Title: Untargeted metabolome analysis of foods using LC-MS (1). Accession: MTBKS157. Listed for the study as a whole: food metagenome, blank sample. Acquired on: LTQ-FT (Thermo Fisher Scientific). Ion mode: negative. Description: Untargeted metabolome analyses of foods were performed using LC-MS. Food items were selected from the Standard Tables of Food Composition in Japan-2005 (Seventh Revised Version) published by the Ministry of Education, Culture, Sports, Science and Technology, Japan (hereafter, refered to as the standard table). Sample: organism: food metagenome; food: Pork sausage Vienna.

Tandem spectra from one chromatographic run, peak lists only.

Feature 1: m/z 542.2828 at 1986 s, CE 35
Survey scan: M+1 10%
241.9485 6
383.3243 24
409.2903 4
413.3776 100
437.1825 16
455.4368 30
456.4844 6
480.4058 18
495.7538 4
498.4176 3
512.1744 21
524.3394 39
533.2244 12
533.9346 4

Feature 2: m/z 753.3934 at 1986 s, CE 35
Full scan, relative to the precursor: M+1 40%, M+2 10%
250.1748 100
251.1802 16
405.1511 8
444.2332 29
445.4315 38
511.7936 10
515.4770 38
516.4808 16
549.8897 9
559.4614 10
560.5533 11
710.3431 13
732.6154 12
736.3749 11

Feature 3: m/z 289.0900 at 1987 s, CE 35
128.0028 100
152.9419 4
153.9209 2
171.1351 19
186.8985 3
215.1141 13
217.1328 4
226.2392 2
229.2688 6
243.1564 6
245.2212 8
253.1174 3
255.1732 56
271.1370 43

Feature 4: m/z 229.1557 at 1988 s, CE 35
114.9720 3
130.0358 62
185.1178 100
211.1551 6

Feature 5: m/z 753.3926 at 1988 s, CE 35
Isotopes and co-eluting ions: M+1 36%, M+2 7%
250.2113 100
405.3235 16
444.4129 50
515.3338 61
549.2358 6
559.3917 39
606.3920 5
638.4055 9
696.5807 7
709.3563 5
722.5416 6
732.8713 8
735.4404 11
743.9678 17

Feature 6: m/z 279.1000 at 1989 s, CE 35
164.1226 6
261.1187 100

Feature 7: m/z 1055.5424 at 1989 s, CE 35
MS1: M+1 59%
729.0925 1
759.4882 25
777.3918 2
796.3311 2
815.8624 1
857.3751 4
1019.4192 5
1037.5083 100

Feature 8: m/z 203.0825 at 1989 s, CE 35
73.9180 1
115.9648 33
130.0493 1
141.9959 13
159.0042 100
186.0965 10

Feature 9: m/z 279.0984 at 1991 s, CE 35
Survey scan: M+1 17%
163.9926 5
261.1177 100

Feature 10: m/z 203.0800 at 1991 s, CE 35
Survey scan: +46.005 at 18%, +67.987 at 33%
115.9351 34
130.0509 2
142.0429 11
159.0305 100
172.9098 3
185.1028 2
186.0722 10

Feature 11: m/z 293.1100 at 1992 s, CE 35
128.0301 3
161.8898 1
163.9540 5
180.0713 1
249.1461 4
275.1778 100

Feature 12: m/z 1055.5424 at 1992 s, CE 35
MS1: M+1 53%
759.6559 19
777.8671 2
839.9177 1
857.6552 5
933.9193 3
1019.4473 3
1022.4290 3
1033.0876 6
1037.4927 100
1038.2217 2
1039.9037 2

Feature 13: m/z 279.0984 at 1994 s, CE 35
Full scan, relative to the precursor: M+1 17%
164.0687 4
203.2010 1
261.0760 100

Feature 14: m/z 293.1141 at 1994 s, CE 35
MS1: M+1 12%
128.0786 2
164.0086 7
180.0405 1
249.0620 2
275.0929 100

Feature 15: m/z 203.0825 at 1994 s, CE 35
73.9433 1
115.9890 36
130.0939 1
142.0238 12
159.0042 100
173.0530 3
184.9753 3
186.0415 8

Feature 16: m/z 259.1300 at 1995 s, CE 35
127.9389 100
129.9569 1
167.1480 6
201.9491 2
211.0113 9
213.1026 7
215.1455 15
223.0191 6
228.9986 1
231.0963 1
241.1073 61

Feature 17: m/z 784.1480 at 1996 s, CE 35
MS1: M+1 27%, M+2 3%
240.9712 1
339.2766 1
346.0863 39
419.2557 2
437.1121 100
487.0971 1
516.9396 2
580.1687 2
701.4697 1
737.3125 2
753.5764 1
765.4285 2
766.3028 3
774.4357 1

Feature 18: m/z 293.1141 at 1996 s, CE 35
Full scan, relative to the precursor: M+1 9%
128.0276 3
164.0296 6
180.0560 1
249.0644 1
275.1087 100

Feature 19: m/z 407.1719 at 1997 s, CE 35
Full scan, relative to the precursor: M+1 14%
159.0681 1
203.0342 100
307.1287 1
314.2715 1
320.6879 1
344.0409 1
347.2669 2
361.2287 1
363.2831 2
372.4468 1
389.1942 15

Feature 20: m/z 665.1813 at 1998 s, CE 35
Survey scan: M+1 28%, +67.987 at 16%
443.0753 1
459.2285 1
460.1656 1
461.1589 100
634.5730 3
647.2601 2
648.3926 3

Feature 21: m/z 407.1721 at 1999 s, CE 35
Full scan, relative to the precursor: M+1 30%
186.1616 1
202.9781 100
226.2736 2
252.9123 1
269.1019 1
274.9735 3
311.1477 2
314.1881 4
345.4060 2
360.9804 2
363.1753 3
372.1724 4
389.2790 9
390.1441 2

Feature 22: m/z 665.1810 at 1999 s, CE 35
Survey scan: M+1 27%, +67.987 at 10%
461.1282 100
646.3256 2
647.8868 3
655.7747 2
656.5399 2

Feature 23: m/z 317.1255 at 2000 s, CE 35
128.0134 1
154.0938 11
164.1187 1
186.0370 1
187.0635 10
188.0949 3
190.0221 3
208.0429 100
255.2263 2
256.2227 1
271.0744 4
273.2812 2
281.0892 2
299.1109 7

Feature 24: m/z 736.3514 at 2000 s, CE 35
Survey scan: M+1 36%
379.2053 9
394.3617 11
421.1965 14
508.3912 7
526.3932 32
589.4321 52
607.3185 9
656.3430 5
679.0344 6
690.0591 4
700.3909 9
705.5524 6
714.2189 15
718.3901 100

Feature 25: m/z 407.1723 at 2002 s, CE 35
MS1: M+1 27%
159.0438 2
180.0487 2
203.1072 100
226.0356 8
275.2346 2
307.1440 2
311.0845 3
314.1916 3
317.1459 2
363.4238 5
371.3076 3
372.2881 6
389.1342 18
390.2693 1

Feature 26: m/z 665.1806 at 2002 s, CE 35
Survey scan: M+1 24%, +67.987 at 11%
330.0908 1
459.2017 1
461.1958 100
511.3833 1
519.2208 1
549.2326 1
601.1794 1
627.7097 1
646.3720 4
647.6130 3

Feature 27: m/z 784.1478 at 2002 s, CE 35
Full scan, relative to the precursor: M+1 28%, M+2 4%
346.1365 57
347.0688 10
437.1067 100
438.1891 67
517.3799 6
543.4253 5
555.6200 12
581.0670 7
598.8466 4
605.5412 3
654.6213 8
762.9665 4
766.3870 39
767.2885 14

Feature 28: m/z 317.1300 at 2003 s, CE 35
154.0732 10
164.0913 2
187.0589 8
188.1137 4
208.1063 100
255.2368 3
271.1161 5
273.0766 1
281.1103 2
299.1702 7

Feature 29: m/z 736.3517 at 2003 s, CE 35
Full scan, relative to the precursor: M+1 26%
323.3263 6
394.2946 8
420.9615 7
508.1549 7
526.1974 28
532.1618 6
589.2486 60
607.4481 30
684.0218 6
700.2892 11
706.0320 18
712.4788 7
714.7060 7
718.4420 100

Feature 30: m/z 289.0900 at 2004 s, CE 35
127.8696 100
153.1922 3
154.1056 2
160.1197 2
171.0562 25
188.0555 1
197.0400 1
215.1266 17
243.0055 6
245.2133 12
253.2787 2
255.0156 4
271.0793 29
271.8580 2

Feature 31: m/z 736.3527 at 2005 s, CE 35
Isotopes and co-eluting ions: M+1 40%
243.0835 4
323.0780 8
483.6692 5
526.3101 14
589.2781 49
607.3508 27
609.2947 11
633.1927 6
649.7277 11
690.5561 9
692.5617 22
700.4930 10
705.6861 7
718.4364 100

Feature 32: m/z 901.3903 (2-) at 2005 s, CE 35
540.2542 3
696.3976 6
697.6697 4
810.7421 6
819.3825 9
820.0579 2
857.0329 3
862.3613 2
874.5181 10
877.9854 6
880.6804 3
882.4880 26
883.5443 100
884.4151 5

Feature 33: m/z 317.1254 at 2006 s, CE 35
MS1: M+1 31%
128.0200 1
154.0821 11
164.1884 2
186.9486 6
188.1078 7
190.0959 2
203.1815 1
208.0227 100
227.2150 2
271.0003 1
279.2547 1
282.0877 1
299.1935 13

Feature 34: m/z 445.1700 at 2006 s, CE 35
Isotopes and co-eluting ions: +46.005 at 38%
163.0573 9
203.1335 41
205.1171 7
216.0695 8
241.1341 100
299.3035 7
355.0774 8
399.2073 10
400.2918 43
401.2495 20
409.4940 12
410.3385 13
426.1590 7
427.2959 48

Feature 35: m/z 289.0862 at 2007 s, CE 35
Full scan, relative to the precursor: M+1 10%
127.9182 100
152.9635 3
160.0832 1
171.0848 18
197.1353 2
202.1978 1
214.9863 14
226.9025 1
243.1165 1
245.1469 8
252.9951 1
255.1798 2
271.0512 17
272.3073 2

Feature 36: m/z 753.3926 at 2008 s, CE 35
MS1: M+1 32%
250.0906 100
251.1676 9
330.3188 7
405.3853 5
444.3683 30
445.2977 17
497.8338 3
515.3473 47
516.3805 36
558.3865 3
559.3704 12
560.2474 7
594.0007 3
736.5560 8

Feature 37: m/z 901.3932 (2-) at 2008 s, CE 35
696.4841 8
697.5380 5
810.2632 4
819.5424 6
843.2870 3
856.4964 5
871.8405 6
874.4985 12
875.2638 5
878.8249 7
882.4911 50
883.1001 12
883.7475 100
1226.7241 5

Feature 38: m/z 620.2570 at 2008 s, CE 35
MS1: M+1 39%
212.1693 1
303.2964 3
307.9434 2
341.3148 2
412.9716 2
439.1985 10
530.0665 3
544.4017 1
546.8104 2
585.0566 1
597.8821 6
602.2413 100
603.1791 8
611.4401 29

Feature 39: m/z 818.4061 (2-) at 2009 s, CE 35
670.6289 4
685.5915 32
687.1605 11
694.8313 4
736.2085 12
736.9241 5
774.5427 5
787.5031 3
800.6640 100
801.5475 21
802.3458 5
809.6146 8
1097.2240 3
1371.5640 5

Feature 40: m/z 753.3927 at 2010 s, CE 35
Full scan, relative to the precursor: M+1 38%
250.1721 100
329.1869 4
347.3268 9
405.3575 15
444.2802 39
515.3707 85
559.3090 33
621.4566 5
707.2571 4
708.8145 6
731.9041 6
735.4518 6
743.3616 13
744.0359 5

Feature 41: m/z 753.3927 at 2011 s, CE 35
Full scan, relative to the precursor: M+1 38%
250.0862 100
251.2021 23
329.3420 6
405.4202 17
406.3425 4
444.1469 24
445.2781 28
462.4468 4
515.3671 50
516.4036 24
559.3318 20
560.4377 12
638.4886 4
736.2322 11

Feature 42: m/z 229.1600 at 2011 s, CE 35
115.0519 2
130.0527 52
167.1109 1
185.1142 100
208.9805 3
211.0300 4

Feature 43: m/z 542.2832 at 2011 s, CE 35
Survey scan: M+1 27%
242.0730 13
326.2975 4
383.3643 11
413.2998 100
419.3124 4
437.3074 21
455.4214 32
480.4302 10
494.5585 6
495.8300 6
498.4930 5
512.3244 47
524.3428 30
533.3365 8

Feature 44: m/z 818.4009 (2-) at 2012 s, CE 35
490.4024 3
663.9071 5
675.6254 3
678.0476 3
680.6153 4
685.3087 11
723.4639 6
736.0984 30
742.6851 4
746.1797 3
799.4304 4
800.5004 100
801.2803 3
1225.4659 3

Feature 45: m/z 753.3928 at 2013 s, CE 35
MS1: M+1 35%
250.1100 100
329.2452 3
347.2468 3
405.2692 8
444.3471 32
451.9993 2
462.4927 3
515.3954 71
559.3880 19
663.4167 4
709.9738 2
721.4617 3
730.8079 3
735.4069 5

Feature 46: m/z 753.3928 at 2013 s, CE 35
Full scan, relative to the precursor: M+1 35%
250.1578 100
251.2601 46
405.2790 13
444.3757 32
445.3906 30
479.9374 7
515.3167 49
516.4008 62
542.1422 6
559.4420 24
560.4315 16
627.2839 7
708.1420 6
732.4531 27

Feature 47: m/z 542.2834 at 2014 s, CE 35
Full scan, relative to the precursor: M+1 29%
224.1134 3
242.1363 7
316.0972 4
383.3740 7
393.3125 5
413.3680 100
437.3383 17
455.3951 21
480.2653 11
494.3701 6
512.3903 19
524.3437 53
525.5385 3
533.2766 9

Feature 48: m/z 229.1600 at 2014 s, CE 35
115.0654 2
116.9143 1
129.9931 56
166.9056 3
185.1108 100
192.9587 1
208.9117 3
211.0929 10

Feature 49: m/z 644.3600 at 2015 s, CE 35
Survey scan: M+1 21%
324.0955 4
485.4326 3
565.4274 14
582.4423 4
600.2607 13
602.5423 5
609.4161 46
619.7755 12
620.4610 7
625.8113 9
626.4462 53
627.4334 5
635.0370 100
636.0211 5

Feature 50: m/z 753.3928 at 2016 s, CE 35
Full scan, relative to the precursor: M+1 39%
222.0378 2
250.1577 100
263.9276 2
329.1509 3
346.9867 4
405.3962 11
444.4016 38
485.3749 3
515.3762 66
559.2656 21
678.4532 2
699.5367 3
709.6313 3
734.9539 3

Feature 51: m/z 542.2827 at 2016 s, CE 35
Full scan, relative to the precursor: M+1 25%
224.0455 5
242.0234 11
351.2747 3
383.3242 11
393.4460 3
413.2843 100
436.6814 3
437.3200 11
455.4141 27
480.3537 9
494.2888 11
512.3980 30
524.2866 25
533.4146 23

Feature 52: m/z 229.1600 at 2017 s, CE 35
92.9919 2
114.0569 1
116.8475 2
129.9693 50
139.1313 1
167.1100 3
185.0608 100
211.0110 6

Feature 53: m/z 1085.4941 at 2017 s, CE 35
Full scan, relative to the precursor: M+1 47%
789.6848 1
806.9620 1
807.5624 3
863.1747 1
885.2067 1
906.0189 2
952.1130 1
994.9608 1
1037.4917 4
1045.1460 1
1049.4180 1
1054.1919 2
1067.4440 100

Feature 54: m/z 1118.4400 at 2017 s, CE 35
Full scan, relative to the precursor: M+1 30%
455.5267 3
540.5969 2
838.5824 2
856.5345 4
875.6001 3
944.3763 3
973.9865 2
998.6387 3
1055.2854 4
1064.4133 3
1082.3468 40
1085.1279 4
1087.2357 6
1100.3831 100

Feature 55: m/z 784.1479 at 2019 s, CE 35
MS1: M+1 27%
346.0774 40
426.1973 2
437.1199 100
664.7144 2
686.4100 2
689.3827 3
732.1845 3
735.1242 2
737.9243 4
740.6481 2
752.9662 2
762.1843 6
765.3862 3
766.5306 3

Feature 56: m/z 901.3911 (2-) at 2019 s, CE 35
770.5561 6
780.0864 2
810.6416 6
819.5599 15
828.0511 3
865.8080 3
871.5495 2
874.5936 12
875.5678 3
882.8760 8
883.6065 100
892.5286 3
1226.6090 4
1541.8903 3

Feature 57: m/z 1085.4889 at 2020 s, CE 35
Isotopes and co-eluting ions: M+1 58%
715.8914 2
789.5090 7
807.3796 4
850.9335 2
855.0098 2
868.4047 3
995.0278 3
996.1460 3
1027.1921 3
1043.3129 2
1049.2240 14
1066.9238 22
1067.5333 100
1068.6261 2

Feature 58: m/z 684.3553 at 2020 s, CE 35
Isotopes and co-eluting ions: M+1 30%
339.1426 4
454.3588 33
552.4809 38
569.4484 55
586.1505 2
626.3398 2
638.1505 4
639.0121 3
640.4894 6
649.3514 15
666.4052 100
667.2056 4
674.8357 8
675.7563 23

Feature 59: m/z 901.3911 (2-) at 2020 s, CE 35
761.7692 3
770.5637 5
779.8748 3
810.6968 6
819.6365 5
820.4681 2
868.5558 4
874.6990 13
877.5661 3
883.7065 100
884.5915 12
886.8988 3
892.3857 6
1226.4976 3

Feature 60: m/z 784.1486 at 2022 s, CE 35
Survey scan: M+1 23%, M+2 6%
240.9368 2
346.2136 44
437.2019 100
517.3224 2
519.6551 2
525.4178 2
578.3237 2
653.2560 2
685.9205 2
739.1116 2
739.8671 3
748.0489 3
765.7522 6
766.4303 8

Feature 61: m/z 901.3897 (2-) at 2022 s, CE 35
770.2872 2
810.4662 5
811.1639 3
819.5823 12
820.5784 3
862.6981 2
868.7255 3
871.3837 3
872.1843 3
874.4935 10
875.3295 3
883.6974 100
884.5628 16
892.5611 4

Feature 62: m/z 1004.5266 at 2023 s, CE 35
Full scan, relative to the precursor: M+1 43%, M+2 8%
796.5472 17
814.6428 1
960.1627 2
974.0684 2
982.5669 4
986.4624 100

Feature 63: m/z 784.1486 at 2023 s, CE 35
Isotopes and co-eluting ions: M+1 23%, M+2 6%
346.1036 30
347.2051 25
437.1993 100
438.1940 58
596.4470 8
723.6304 5
737.3658 12
740.3966 8
741.1277 9
754.0417 11
754.7482 6
762.5179 16
763.6959 5
767.3660 12

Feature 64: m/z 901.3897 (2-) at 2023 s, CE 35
771.5185 4
779.6633 4
811.1187 6
819.9567 10
820.6926 2
828.4531 3
854.6558 2
869.1102 4
872.1450 3
875.1518 12
884.0714 100
884.8543 8
1227.2341 2
1245.8802 2

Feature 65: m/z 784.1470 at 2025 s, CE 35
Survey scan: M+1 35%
346.0964 57
437.1594 100
517.1808 3
551.1019 2
628.3696 2
661.9265 6
721.7949 2
735.5174 4
737.6863 3
739.9662 7
747.1786 3
765.3272 9
766.4453 9
774.8737 3

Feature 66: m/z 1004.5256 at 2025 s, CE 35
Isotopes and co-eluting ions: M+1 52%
796.5548 15
897.8997 1
973.4907 2
986.4709 100

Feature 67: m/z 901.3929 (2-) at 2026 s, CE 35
761.7545 3
770.7418 4
779.8124 6
810.5415 3
811.2184 3
819.7031 6
865.8723 5
868.5408 2
874.7463 20
877.7918 5
883.6808 100
884.6180 15
886.9499 4
892.5403 3

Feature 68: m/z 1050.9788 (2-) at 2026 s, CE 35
721.5580 27
977.3461 16
989.8044 20
1011.1228 13
1020.1233 100
1021.3909 76
1028.9232 35
1029.5487 17
1033.3196 80
1062.6044 35
1063.6791 20
1080.5481 19
1081.6891 15
1233.4062 22

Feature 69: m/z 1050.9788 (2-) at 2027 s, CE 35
721.4496 22
850.6504 34
937.5950 14
977.4846 12
998.3511 12
1011.2295 36
1020.0762 94
1021.3855 88
1029.2422 45
1033.0120 100
1062.5581 35
1080.3904 20
1135.5033 12
1233.5297 19

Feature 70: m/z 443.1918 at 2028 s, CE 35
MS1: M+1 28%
225.1514 11
272.2666 18
279.1557 11
284.2524 11
324.3787 11
328.2200 15
357.2135 60
381.2298 33
393.0496 15
397.2517 17
399.3486 36
412.2031 21
413.4588 16
425.0741 100

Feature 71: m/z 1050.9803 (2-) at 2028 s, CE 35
825.7373 20
850.1797 16
1020.2769 87
1021.4474 100
1022.4277 15
1024.7081 20
1028.9131 34
1029.6248 29
1033.0637 35
1033.6749 29
1062.5455 41
1063.5920 29
1080.6743 25
1233.4807 15

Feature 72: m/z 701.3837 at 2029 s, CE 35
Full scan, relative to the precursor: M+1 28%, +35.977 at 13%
553.2824 4
586.4768 9
599.4296 4
622.4514 21
639.4531 22
640.1312 6
655.4515 6
657.4544 22
665.9751 17
666.6154 59
670.0507 5
671.2968 5
683.4709 100
684.4061 17

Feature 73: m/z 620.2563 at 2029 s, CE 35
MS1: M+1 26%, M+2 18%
341.2833 7
421.1524 1
439.2377 16
473.3937 3
532.3177 1
573.7216 2
584.3164 2
598.3834 1
599.0126 2
602.3116 100
611.3515 2

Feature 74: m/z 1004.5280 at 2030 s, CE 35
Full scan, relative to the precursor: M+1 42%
607.4360 8
716.6075 4
742.9318 2
751.4175 2
796.5853 11
814.5869 2
842.6394 2
937.6383 1
939.3995 2
973.6416 10
974.8318 3
980.3146 4
986.3918 100
987.7141 3

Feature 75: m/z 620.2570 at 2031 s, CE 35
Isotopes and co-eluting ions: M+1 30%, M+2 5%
341.3049 11
439.2368 7
458.2926 2
473.2063 2
491.1608 2
538.3458 1
577.0016 1
584.2051 3
602.2719 100

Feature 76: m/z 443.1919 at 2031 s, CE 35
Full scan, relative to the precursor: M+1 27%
158.8881 8
160.9823 10
188.9224 10
310.1531 9
311.2692 8
357.0383 100
364.0848 12
381.2586 13
397.0148 15
398.2990 12
399.2097 92
412.3871 7
425.1101 35
426.2048 16

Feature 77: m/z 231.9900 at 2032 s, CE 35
79.9015 3
123.9533 2
150.0295 12
152.0249 100
188.0532 16
214.1854 2

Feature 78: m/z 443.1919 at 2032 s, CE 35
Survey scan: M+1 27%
163.0058 87
204.9577 93
299.0887 100
323.1315 14
358.1129 51
361.1021 23
399.0515 48
401.2432 18
409.9941 30
411.2347 14
422.8526 23
426.3464 24
427.4621 33
436.2331 31

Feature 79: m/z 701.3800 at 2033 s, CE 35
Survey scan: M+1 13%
513.4769 4
537.9999 13
586.7818 11
622.4195 30
639.7346 10
654.8058 6
657.6298 11
658.2963 5
666.4296 100
671.0049 4
671.6290 5
683.3539 94
684.5076 11
692.2425 6

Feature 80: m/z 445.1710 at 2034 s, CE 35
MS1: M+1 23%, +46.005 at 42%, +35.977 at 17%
143.0797 18
144.9834 19
162.9945 100
205.0881 75
299.2208 56
323.2009 21
359.1162 21
369.1138 20
398.7335 15
400.3205 26
401.1396 38
409.1182 23
426.3141 14
427.1991 37

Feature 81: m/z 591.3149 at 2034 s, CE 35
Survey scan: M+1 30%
195.0779 4
221.1437 19
238.2580 14
256.3152 7
334.3730 9
349.2775 9
369.3519 88
370.2781 5
460.1937 14
476.5391 4
529.4139 2
554.9108 2
573.2905 100
574.3430 12

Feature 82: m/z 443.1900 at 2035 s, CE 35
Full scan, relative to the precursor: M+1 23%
254.0206 6
267.1860 7
284.2604 9
306.2392 4
327.1453 7
357.1385 100
381.2351 28
398.2802 20
399.2921 36
407.0883 6
413.1265 5
413.7737 6
425.2620 35
434.4039 8

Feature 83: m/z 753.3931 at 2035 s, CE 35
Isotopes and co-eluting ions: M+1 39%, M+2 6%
250.1241 100
251.2074 47
406.3508 13
444.0396 14
445.3575 25
515.4361 45
516.5065 46
559.1618 16
560.4459 24
574.4880 17
631.8920 14
710.3056 15
718.3502 29
736.5806 27

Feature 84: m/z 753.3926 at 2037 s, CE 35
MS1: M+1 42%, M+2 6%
250.1589 100
329.3301 4
405.3750 8
444.3937 25
515.3309 69
559.3287 14
638.4092 6
705.0319 5
709.2328 6
721.9670 6
731.1544 5
734.9443 13
735.5519 4
736.3965 4

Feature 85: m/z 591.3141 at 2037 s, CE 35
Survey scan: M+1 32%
220.8996 10
238.1299 9
256.0974 14
334.3705 19
349.2998 10
369.3622 85
416.2704 9
460.3558 7
529.5834 7
545.1492 3
547.4385 5
555.5184 4
569.3306 4
573.3625 100

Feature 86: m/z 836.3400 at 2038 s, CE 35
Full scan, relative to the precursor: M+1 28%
539.5158 8
637.4676 6
638.4734 4
655.4100 31
748.5522 7
783.4308 6
799.9409 19
800.6653 16
801.4880 11
804.8625 12
805.6684 4
814.6446 16
818.3480 100
819.5657 16

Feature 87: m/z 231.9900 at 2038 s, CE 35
124.0136 3
150.0050 9
152.0329 100
168.0249 3
187.9960 18
214.0295 1

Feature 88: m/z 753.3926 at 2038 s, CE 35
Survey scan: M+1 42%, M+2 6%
250.0472 100
251.2522 41
346.9990 11
405.3337 32
444.3111 21
507.2386 9
515.2474 59
516.4462 31
559.3761 10
560.3530 12
658.0183 13
670.1937 13
736.3602 48
739.2313 20

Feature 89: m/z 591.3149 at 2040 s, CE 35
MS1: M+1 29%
221.1246 7
238.2283 9
241.1436 6
256.1262 14
334.2672 6
349.3290 12
369.3461 80
387.1632 3
405.3515 4
460.4244 13
499.1191 3
529.5740 2
560.3926 5
573.4472 100

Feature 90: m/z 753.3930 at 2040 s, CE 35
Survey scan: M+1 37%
250.1432 100
329.1493 8
347.2438 12
405.3588 7
444.3927 56
497.3187 7
515.4335 51
559.5107 27
638.6796 20
674.4717 13
691.5300 7
709.3128 9
735.3994 21
736.3029 11

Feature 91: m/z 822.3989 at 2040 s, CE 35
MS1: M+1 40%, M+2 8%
606.4736 2
623.4885 2
663.4689 11
664.1279 2
707.4103 8
742.9382 3
743.5622 2
760.3892 51
761.3820 2
778.4199 100
786.3234 3
787.4662 2
804.3427 13
807.4017 2
